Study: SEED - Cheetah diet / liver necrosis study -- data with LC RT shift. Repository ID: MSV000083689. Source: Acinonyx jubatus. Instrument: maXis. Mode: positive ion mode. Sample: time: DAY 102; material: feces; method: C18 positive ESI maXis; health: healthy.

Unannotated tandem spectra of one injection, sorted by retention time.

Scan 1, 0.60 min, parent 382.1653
 Peak m/z Abundance
  84.9599       778
 138.0228       492
 156.0331      1218
 174.0430       829
 184.0285      9497
 185.0312       568
 192.0530       237
 202.0389     10000
 203.0429       654
 220.0493      3589
 221.0536       234
 283.0971      1909
 284.1037       245
 301.1077       478

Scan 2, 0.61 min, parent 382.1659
 Peak m/z Abundance
  84.9595       680
 138.0227       469
 156.0334       856
 174.0428       501
 184.0281     10000
 185.0308       508
 192.0547       248
 202.0387      8398
 203.0412       539
 220.0493      2810
 283.0948      1371
 301.1079       367

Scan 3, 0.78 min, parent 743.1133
 Peak m/z Abundance
 105.0701      1799
 122.0563       277
 122.0973      2021
 622.0291     10000
 623.0350      1633
 624.0352       257
 644.0085       922

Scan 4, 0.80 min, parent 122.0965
 Peak m/z Abundance
  77.0388      4014
  79.0543      6099
  80.0572       362
  81.0328       341
  95.0508       910
 103.0541      7192
 104.0592       966
 105.0448      1036
 105.0703     10000
 106.0730      1581
 120.0751       281

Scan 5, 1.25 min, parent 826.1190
 Peak m/z Abundance
 146.0584       336
 188.0713      3860
 189.0741       312
 205.0963      1235
 206.0989       321
 249.0555       212
 622.0288     10000
 623.0350      1339
 624.0319       286

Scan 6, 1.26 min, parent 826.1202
 Peak m/z Abundance
 159.0929       222
 188.0708      2822
 189.0734       558
 205.0988       962
 206.1000       299
 622.0294     10000
 623.0310      1213
 624.0389       245

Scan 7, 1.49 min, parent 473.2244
 Peak m/z Abundance
 116.0693      1036
 171.0743       482
 195.0767      6284
 196.0809       839
 213.0848       691
 215.1367       471
 223.0717     10000
 224.0730      1503
 232.1420       559
 260.1234       417
 294.1453       779
 322.1404       872

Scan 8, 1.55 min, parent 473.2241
 Peak m/z Abundance
 116.0707      1281
 144.0816       415
 161.0708       356
 195.0770      5898
 196.0793       537
 213.0909       391
 215.1381       637
 223.0711     10000
 224.0733      1115
 232.1379       356
 294.1415      1071
 322.1375       818
 327.1205       763

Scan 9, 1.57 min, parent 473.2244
 Peak m/z Abundance
 116.0716       948
 144.0797       359
 167.0811       279
 179.0820       400
 187.1429       397
 195.0765      6870
 196.0748       621
 213.0895       259
 213.1205       285
 223.0715     10000
 224.0748      1418
 232.1487       253
 276.1346       291
 294.1436      1246
 322.1382       487
 323.1454       336
 328.1295       359
 437.2057       317

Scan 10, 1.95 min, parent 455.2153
 Peak m/z Abundance
 116.0706      2368
 149.0711       427
 195.0759      7573
 196.0776       984
 213.0832       422
 223.0716     10000
 224.0747      1699
 225.0789       645
 294.1426      1207
 322.1378      1119
 323.1325       395

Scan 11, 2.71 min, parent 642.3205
 Peak m/z Abundance
  70.0660      1003
  72.0814      1948
 171.1493     10000
 172.1544      1547
 175.1185      2163
 185.0927       721
 199.1439      5781
 213.0882      1220
 214.1197      1672
 293.0808       832
 313.1885      2440
 402.2447      1420
 477.7197       737
 486.2281      3921
 486.7306      1953
 517.7181       757
 526.2236      1096
 526.7256       661
 531.2894       703
 534.7397       832
 543.2485      1895
 543.7527       928

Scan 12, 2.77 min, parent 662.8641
 Peak m/z Abundance
  86.0973      1221
 129.1016      1454
 175.1195      1429
 197.1275      1305
 199.1084      1168
 215.1395     10000
 216.1407      1055
 225.1243      1080
 226.1204      1528
 227.1039      1479
 243.1343      4807
 326.1703      1072
 491.2763      4500
 491.7784      1990
 496.2881      1085
 513.3163      3196
 541.8029      2900
 542.2972      2144
 627.3585      2235
 653.8624      1882
 654.3557      2211
 662.8643      8623

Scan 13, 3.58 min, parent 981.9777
 Peak m/z Abundance
 173.0929      2092
 173.1286      7368
 175.1194      2345
 201.1239      7227
 272.1713     10000
 314.2063      1892
 329.1470      2817
 373.2195      7246
 417.2033      1971
 429.2373      3298
 442.2283      2252
 501.2775      2891
 512.2719      1892
 530.2790      3010
 616.3004      5923
 617.3010      2285
 729.3909      2451
 770.4062      3357
 857.4472      1925
 973.4658      2279
 973.9704      1965
 981.9756      8701

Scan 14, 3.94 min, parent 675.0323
 Peak m/z Abundance
  70.0664       812
  86.0966       559
 155.0802       931
 195.1114      1046
 226.1567       947
 252.1355      4065
 254.1496       799
 279.1334     10000
 280.1396      1736
 323.2068      3003
 351.2034      3936
 352.2052       539
 407.2516       543
 485.2298      2556
 485.7385      1240
 486.2336       635
 534.7657      1180
 535.2664       957
 591.3038       546
 591.8027       753
 629.3261       651
 640.8402      1434

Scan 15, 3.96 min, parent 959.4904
 Peak m/z Abundance
 216.0984       771
 228.1323       475
 229.1231       410
 234.1266       396
 242.1493       287
 246.1446      1536
 262.1190       844
 295.1407      1009
 313.1517      1444
 314.1605       284
 316.1520       319
 333.1796       853
 375.2029       804
 376.2132       301
 412.2157       559
 413.2021      1014
 430.2307     10000
 431.2327      2583
 446.2424       392
 543.3148      1379
 544.3159       289
 758.4075       326

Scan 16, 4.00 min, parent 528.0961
 Peak m/z Abundance
 255.0649      3186
 256.0676       465
 274.0390      6362
 275.0417       419
 277.0469     10000
 278.0507       964
 283.0444      4219
 284.0476       397
 293.0116       666
 295.0562       289
 311.0246       717
 329.0339      1108

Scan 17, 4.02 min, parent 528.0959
 Peak m/z Abundance
 230.0852       257
 248.0981       324
 255.0657       965
 274.0384      1658
 275.0412       210
 277.0467     10000
 278.0508      1171
 283.0438       970
 293.0097       227
 329.0360       557

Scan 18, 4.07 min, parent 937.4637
 Peak m/z Abundance
 175.1184       428
 212.0724       435
 229.0933      2297
 230.0988       426
 326.1084       428
 332.1591       331
 343.1376      1234
 359.1803       348
 390.2080       307
 461.2158       446
 570.2306       326
 592.3134       348
 691.3837       466
 744.3668       407
 824.3885       350
 841.4178     10000
 842.4187      4351
 843.4171       959
 917.4147       493
 934.4454       320
 935.4391       375
 937.4619       642

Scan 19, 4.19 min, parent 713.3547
 Peak m/z Abundance
  70.0650       819
  86.0920       563
 120.0818      1231
 143.1169      1591
 159.0900       579
 166.0891       501
 173.0930       720
 187.1084     10000
 188.1114      1779
 201.0891       673
 202.0845       934
 226.1631       605
 244.0949       731
 259.0936       641
 288.1339       496
 300.1969       845
 355.1287       532
 369.2236       511
 401.1392       725
 429.1855       662
 574.2469       506
 591.3189       610

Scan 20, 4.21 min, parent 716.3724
 Peak m/z Abundance
  70.0643       522
  86.0961       894
 120.0807       418
 159.0905       555
 173.0891       388
 180.1009       435
 187.1077     10000
 188.1107      1118
 201.0858       700
 201.1222       706
 202.0975       437
 219.1430       336
 229.1170      1194
 260.1455       372
 300.1891       724
 312.1488       358
 314.1693       511
 343.1629       484
 344.1418      1458
 460.1729       632
 573.2519       695
 645.2330       345

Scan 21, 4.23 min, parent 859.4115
 Peak m/z Abundance
 147.0759       486
 226.1194       374
 229.0941       506
 234.1084       668
 302.1515       435
 323.1734       508
 326.1104       294
 332.1604       331
 343.1360       532
 355.1582       390
 424.2148       280
 443.2502       307
 452.2137       692
 461.2187       280
 539.2484       391
 588.2616      1061
 592.3182       292
 668.2838       327
 685.3152     10000
 686.3196      3574
 687.3203       813
 784.3790       366

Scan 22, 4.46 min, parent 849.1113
 Peak m/z Abundance
 271.0600      9014
 272.0631      1412
 273.0638       283
 309.0079      1770
 310.0102       326
 327.0181      1991
 328.0159       285
 345.0280      3340
 346.0292       759
 363.0388      3872
 364.0399       615
 365.0429       236
 437.0372       287
 444.0331       612
 565.0757       743
 566.0665       228
 579.0609     10000
 580.0620      3330
 581.0638       859
 597.0710      6499
 598.0720      2291
 599.0773       332

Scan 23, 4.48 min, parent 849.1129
 Peak m/z Abundance
 271.0606      8149
 272.0650      1384
 309.0071      2810
 310.0082       482
 327.0197      3193
 345.0292      4661
 346.0329       586
 363.0388      6079
 364.0459       440
 365.0416       376
 444.0372       389
 565.0709       676
 566.0772       354
 578.9659       298
 579.0616     10000
 579.2894       325
 580.0627      3269
 581.0637      1105
 597.0693      6030
 598.0723      1910
 599.0784       599
 718.3172       303

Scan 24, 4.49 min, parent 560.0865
 Peak m/z Abundance
  86.0967       240
 271.0600     10000
 272.0633      1610
 293.0417      7651
 294.0463       375
 309.0081      2042
 311.0564       348
 327.0178      1088
 345.0279      2810
 346.0318       215
 363.0369      2021
 364.0447       597
 531.3387       203

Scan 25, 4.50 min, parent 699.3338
 Peak m/z Abundance
 110.0715       455
 120.0812      2439
 121.0836       295
 187.1442       374
 209.1052       287
 215.1406       385
 221.1006       269
 221.1303       333
 231.1140       281
 243.1357       273
 249.1203       305
 271.0607       641
 292.1313       620
 295.1501       283
 353.2451       601
 374.1807       488
 375.1680       613
 393.1766       356
 427.2449       424
 429.2621     10000
 430.2649      3279
 431.2649       363

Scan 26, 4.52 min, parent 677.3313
 Peak m/z Abundance
  72.0832       274
 136.0753       359
 157.0988       257
 173.1268       551
 180.1040       277
 183.1128       248
 201.1228       406
 271.0594     10000
 272.0640      1602
 273.0663       618
 301.1577       283
 312.1573      1362
 330.1663       435
 371.2558       245
 411.1794       286
 429.1712       289
 443.2540       268
 457.2725       251
 626.7844       251
 674.3357       703
 675.3439       306
 675.3779       315

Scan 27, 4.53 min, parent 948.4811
 Peak m/z Abundance
 169.0977      1698
 282.1788      3625
 283.1861       759
 316.1522      3362
 318.1817      1194
 356.1430      1825
 431.1942       781
 435.2257      1076
 455.2187       806
 463.2195      1606
 486.2712     10000
 487.2779      3057
 560.2718       991
 586.3099      1724
 613.3022       832
 631.3101      1971
 633.3403      1299
 716.3950       861
 726.3803       832
 744.3868      3137
 745.3911      1143
 948.4802      3794

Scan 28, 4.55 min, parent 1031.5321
 Peak m/z Abundance
 299.1751      4990
 356.1434      5518
 404.1945      4526
 455.2136      4021
 478.2448      2979
 532.2519      5386
 550.2720      5967
 550.7695      3484
 645.3368      3667
 725.8572      4731
 734.8591      5322
 735.3591      5752
 931.9708      3528
 932.4732      2988
 940.4811      8560
 940.9753     10000
 941.4803      5181
 988.5048      3269
 997.0273      4839
 997.5263      3708
 998.5353      2957
1031.5277      2988

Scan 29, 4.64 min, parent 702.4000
 Peak m/z Abundance
  85.0296       512
  91.0381       680
  97.0268       428
 127.0396       490
 135.1169       498
 145.0495      1167
 147.1158       520
 161.0918       436
 161.1331       417
 163.0598      2820
 263.1971       571
 282.1768       618
 293.1359      1010
 303.1675       632
 339.2673       613
 355.2612      1052
 357.2786     10000
 358.2823      2622
 373.2744       487
 410.1736       915
 431.2766      1100
 465.2482       476

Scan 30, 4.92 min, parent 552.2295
 Peak m/z Abundance
 107.0866       505
 136.9220       684
 147.1178       594
 393.2087       684
 395.2262      8262
 396.2293      2827
 411.2212      1206
 413.2373     10000
 414.2396      3301
 415.2419       667
 426.3203       805
 429.2218       742
 431.2477      3052
 432.2475       727
 491.1792       612
 493.1918      9302
 494.1973      2423
 495.1957      1171
 511.2035      4646
 512.2062      1693
 513.2072       591
 549.3415       765
